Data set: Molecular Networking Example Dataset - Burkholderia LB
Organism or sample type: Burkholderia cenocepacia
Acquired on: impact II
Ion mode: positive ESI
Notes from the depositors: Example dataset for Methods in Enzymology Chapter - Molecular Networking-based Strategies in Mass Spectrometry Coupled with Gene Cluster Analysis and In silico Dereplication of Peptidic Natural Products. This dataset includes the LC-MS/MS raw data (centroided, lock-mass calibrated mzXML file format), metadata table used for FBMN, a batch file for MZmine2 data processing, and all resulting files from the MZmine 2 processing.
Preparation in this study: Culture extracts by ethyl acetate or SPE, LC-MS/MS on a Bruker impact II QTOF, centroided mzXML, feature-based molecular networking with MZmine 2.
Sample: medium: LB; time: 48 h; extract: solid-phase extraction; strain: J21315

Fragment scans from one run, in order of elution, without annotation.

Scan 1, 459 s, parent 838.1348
70.065 ... 92 / 226.118 ... 42 / 245.113 ... 999 / 342.181 ... 68 / 453.246 ... 69 / 455.265 ... 56 / 583.324 ... 105 / 653.362 ... 122 / 827.429 ... 56 / 838.133 ... 542

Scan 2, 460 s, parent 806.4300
70.065 ... 103 / 183.148 ... 55 / 213.086 ... 69 / 230.113 ... 999 / 337.222 ... 65 / 365.217 ... 53 / 611.357 ... 76 / 806.430 ... 354

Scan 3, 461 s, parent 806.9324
70.065 ... 142 / 183.148 ... 53 / 213.086 ... 63 / 230.113 ... 999 / 337.223 ... 50 / 365.217 ... 81 / 611.356 ... 76

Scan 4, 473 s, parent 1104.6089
200.138 ... 49 / 228.133 ... 59 / 344.180 ... 289 / 472.239 ... 27 / 926.496 ... 22 / 991.044 ... 278 / 1093.616 ... 70 / 1102.570 ... 24 / 1104.608 ... 999

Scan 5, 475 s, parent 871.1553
70.065 ... 65 / 227.102 ... 301 / 245.117 ... 65 / 340.162 ... 91 / 344.181 ... 944 / 453.244 ... 141 / 455.264 ... 97 / 583.323 ... 179 / 653.361 ... 171 / 871.156 ... 999

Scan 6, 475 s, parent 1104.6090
200.139 ... 54 / 228.134 ... 44 / 344.181 ... 285 / 818.955 ... 24 / 926.494 ... 31 / 991.044 ... 224 / 1093.616 ... 40 / 1103.058 ... 30 / 1104.607 ... 999

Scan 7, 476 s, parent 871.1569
199.108 ... 100 / 227.102 ... 228 / 229.118 ... 62 / 340.161 ... 107 / 344.181 ... 918 / 453.245 ... 116 / 455.262 ... 78 / 583.324 ... 167 / 653.362 ... 142 / 871.155 ... 999

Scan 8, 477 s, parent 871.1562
70.065 ... 108 / 199.107 ... 107 / 227.103 ... 330 / 245.115 ... 90 / 340.162 ... 104 / 344.182 ... 992 / 453.245 ... 139 / 583.322 ... 160 / 653.362 ... 167 / 871.155 ... 999

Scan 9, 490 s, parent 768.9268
70.065 ... 152 / 211.143 ... 58 / 227.101 ... 32 / 229.155 ... 114 / 245.112 ... 999 / 344.182 ... 59 / 710.421 ... 185 / 767.425 ... 92

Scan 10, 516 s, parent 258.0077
181.002 ... 55 / 210.004 ... 999 / 242.984 ... 148 / 258.007 ... 979

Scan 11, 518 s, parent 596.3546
70.029 ... 244 / 82.066 ... 97 / 95.086 ... 55 / 128.071 ... 578 / 596.351 ... 999

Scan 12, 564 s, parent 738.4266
70.066 ... 76 / 139.050 ... 88 / 199.107 ... 250 / 218.150 ... 496 / 229.155 ... 326 / 268.129 ... 331 / 270.145 ... 999 / 339.166 ... 160 / 736.411 ... 215 / 738.427 ... 667

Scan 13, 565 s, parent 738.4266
197.093 ... 99 / 199.108 ... 469 / 216.134 ... 610 / 218.150 ... 330 / 229.155 ... 117 / 268.130 ... 999 / 270.145 ... 540 / 337.152 ... 175 / 736.413 ... 600 / 738.427 ... 449

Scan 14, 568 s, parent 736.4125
70.066 ... 51 / 139.050 ... 165 / 199.108 ... 385 / 216.135 ... 555 / 239.101 ... 56 / 268.129 ... 999 / 337.151 ... 132 / 736.411 ... 750

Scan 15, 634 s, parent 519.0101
199.024 ... 280 / 211.996 ... 155 / 227.019 ... 262 / 261.007 ... 999 / 378.006 ... 38 / 409.976 ... 113

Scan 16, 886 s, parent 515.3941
112.027 ... 312 / 131.001 ... 148 / 223.048 ... 254 / 231.142 ... 394 / 295.194 ... 191 / 313.205 ... 150 / 331.216 ... 79 / 350.257 ... 999 / 387.242 ... 232 / 515.396 ... 391

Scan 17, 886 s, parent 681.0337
231.142 ... 43 / 350.257 ... 279 / 353.265 ... 999 / 354.269 ... 86 / 515.395 ... 123

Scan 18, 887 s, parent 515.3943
85.101 ... 55 / 112.028 ... 301 / 131.001 ... 121 / 231.142 ... 432 / 295.194 ... 176 / 313.205 ... 145 / 331.215 ... 96 / 350.257 ... 999 / 387.241 ... 200 / 515.395 ... 402

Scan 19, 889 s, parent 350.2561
81.070 ... 57 / 112.027 ... 235 / 131.001 ... 616 / 231.142 ... 162 / 295.193 ... 448 / 313.205 ... 318 / 350.257 ... 999

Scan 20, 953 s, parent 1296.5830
637.307 ... 44 / 659.286 ... 999 / 660.291 ... 330 / 977.435 ... 197 / 1293.597 ... 51 / 1296.587 ... 491

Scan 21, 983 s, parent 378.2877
131.002 ... 535 / 223.049 ... 151 / 323.226 ... 356 / 341.236 ... 306 / 378.289 ... 999

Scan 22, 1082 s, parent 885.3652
91.054 ... 165 / 119.085 ... 999 / 377.055 ... 102 / 571.165 ... 41 / 649.210 ... 68 / 689.243 ... 105 / 767.288 ... 65 / 807.324 ... 53 / 885.366 ... 843

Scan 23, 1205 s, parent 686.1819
73.047 ... 295 / 207.032 ... 392 / 223.063 ... 999 / 225.042 ... 445 / 281.050 ... 748 / 297.082 ... 310 / 299.061 ... 593 / 355.069 ... 841 / 371.100 ... 769 / 686.181 ... 386

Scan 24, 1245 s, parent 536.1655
73.047 ... 322 / 147.066 ... 512 / 149.045 ... 410 / 221.085 ... 139 / 281.051 ... 999 / 299.062 ... 680 / 326.967 ... 142 / 503.108 ... 284 / 519.138 ... 201 / 536.165 ... 188

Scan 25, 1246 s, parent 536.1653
73.047 ... 320 / 147.066 ... 524 / 149.045 ... 380 / 221.084 ... 132 / 281.051 ... 999 / 299.062 ... 611 / 326.966 ... 168 / 503.107 ... 244 / 519.139 ... 159 / 536.165 ... 136

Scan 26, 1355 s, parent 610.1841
73.047 ... 858 / 147.066 ... 431 / 149.045 ... 360 / 221.085 ... 661 / 267.000 ... 548 / 281.051 ... 545 / 285.010 ... 434 / 299.062 ... 351 / 355.071 ... 999 / 610.185 ... 757
